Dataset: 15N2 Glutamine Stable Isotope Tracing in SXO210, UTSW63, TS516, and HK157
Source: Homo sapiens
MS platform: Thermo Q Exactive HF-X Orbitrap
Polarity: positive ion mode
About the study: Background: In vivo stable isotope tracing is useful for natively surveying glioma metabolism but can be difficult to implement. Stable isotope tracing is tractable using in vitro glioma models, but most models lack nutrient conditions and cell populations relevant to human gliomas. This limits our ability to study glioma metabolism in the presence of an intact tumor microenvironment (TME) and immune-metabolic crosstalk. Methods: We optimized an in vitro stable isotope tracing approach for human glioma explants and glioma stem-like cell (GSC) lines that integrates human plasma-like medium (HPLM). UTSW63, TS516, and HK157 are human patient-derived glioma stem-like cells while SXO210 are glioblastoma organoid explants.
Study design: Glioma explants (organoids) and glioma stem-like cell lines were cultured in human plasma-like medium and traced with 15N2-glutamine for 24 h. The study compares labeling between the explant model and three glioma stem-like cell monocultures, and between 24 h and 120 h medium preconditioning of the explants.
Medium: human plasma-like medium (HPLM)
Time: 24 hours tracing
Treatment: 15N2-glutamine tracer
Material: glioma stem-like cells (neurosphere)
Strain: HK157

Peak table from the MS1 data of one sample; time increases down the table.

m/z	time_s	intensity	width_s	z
241.030	518	3.2e4	7	-
321.000	518	3.0e4	6	-
299.969	518	2.8e4	8	-
505.981	518	2.5e4	5	-
613.081	518	2.4e4	7	-
277.138	519	2.9e5	7	1
466.018	519	1.1e5	7	-
301.042	519	9.8e4	7	-
468.026	519	8.0e4	6	-
380.967	519	7.0e4	8	-
490.947	519	6.5e4	8	-
446.045	519	5.5e4	6	-
450.955	519	4.9e4	7	-
492.014	519	3.4e4	6	-
525.956	519	3.0e4	6	-
161.992	519	3.0e4	8	-
136.061	521	3.2e5	15	-
241.985	521	1.4e5	15	-
303.176	521	4.9e4	13	-
324.044	521	3.4e4	10	-
181.980	521	3.0e4	14	-
353.113	521	2.4e4	7	-
220.003	522	1.5e5	14	-
487.026	522	6.0e4	9	-
315.093	522	5.0e4	7	-
299.120	522	4.0e4	9	-
399.291	522	2.9e4	10	-
111.091	522	2.5e4	9	-
419.313	522	2.4e4	8	-
239.069	523	4.7e5	8	1
277.024	523	2.5e5	8	-
261.051	523	1.2e5	9	-
374.038	523	8.7e4	9	-
257.959	523	6.4e4	14	-
319.160	523	5.3e4	6	-
290.145	523	4.7e4	12	-
509.008	523	4.6e4	9	-
97.076	523	3.2e4	27	-
187.071	523	3.1e4	7	-
346.008	524	3.8e5	9	-
298.095	524	2.5e5	18	-
352.056	524	1.7e5	9	-
599.091	524	1.3e5	6	-
384.113	524	8.9e4	10	-
390.011	524	8.0e4	9	-
452.014	524	7.7e4	7	-
302.018	524	6.2e4	9	-
218.124	524	6.2e4	7	-
430.033	524	5.4e4	7	-
518.011	524	5.4e4	9	-
122.107	524	5.2e4	12	-
467.989	524	4.1e4	5	-
82.945	524	3.9e4	7	-
558.032	524	3.8e4	8	-
255.064	524	3.7e4	6	-
422.125	524	3.4e4	7	-
621.074	524	3.4e4	7	-
359.027	524	3.2e4	7	-
276.118	525	3.4e5	8	-
244.078	525	2.7e5	7	-
480.055	525	2.6e5	8	1
458.073	525	2.5e5	9	1
383.114	525	2.1e5	7	-
306.057	525	1.8e5	8	-
290.083	525	1.5e5	9	-
232.061	525	1.5e5	16	-
407.074	525	1.4e5	5	-
79.989	525	1.3e5	30	-
243.037	525	9.0e4	22	-
502.037	525	8.4e4	8	-
368.030	525	6.8e4	8	-
275.170	525	6.7e4	7	-
314.073	525	6.2e4	9	-
284.170	525	5.8e4	7	-
348.043	525	5.7e4	16	-
655.084	525	5.0e4	6	-
322.999	525	4.9e4	8	-
367.990	525	4.8e4	8	-
307.025	525	4.6e4	8	-
539.992	525	4.2e4	8	-
173.020	525	4.1e4	7	-
221.024	525	3.5e4	5	-
209.058	526	3.7e5	12	-
253.044	526	3.0e5	13	-
496.029	526	1.3e5	8	-
312.176	526	1.2e5	13	-
247.014	526	1.1e5	9	-
227.063	526	1.1e5	14	-
391.100	526	9.5e4	6	-
541.081	526	8.8e4	6	-
231.040	526	8.8e4	6	-
258.108	526	6.7e4	15	-
229.021	526	6.3e4	17	-
277.061	526	6.1e4	8	-
197.053	526	5.8e4	10	-
263.060	526	4.6e4	6	-
524.019	526	3.8e4	7	-
647.092	526	2.9e4	6	-
376.992	527	2.2e5	9	-
361.018	527	1.7e5	8	-
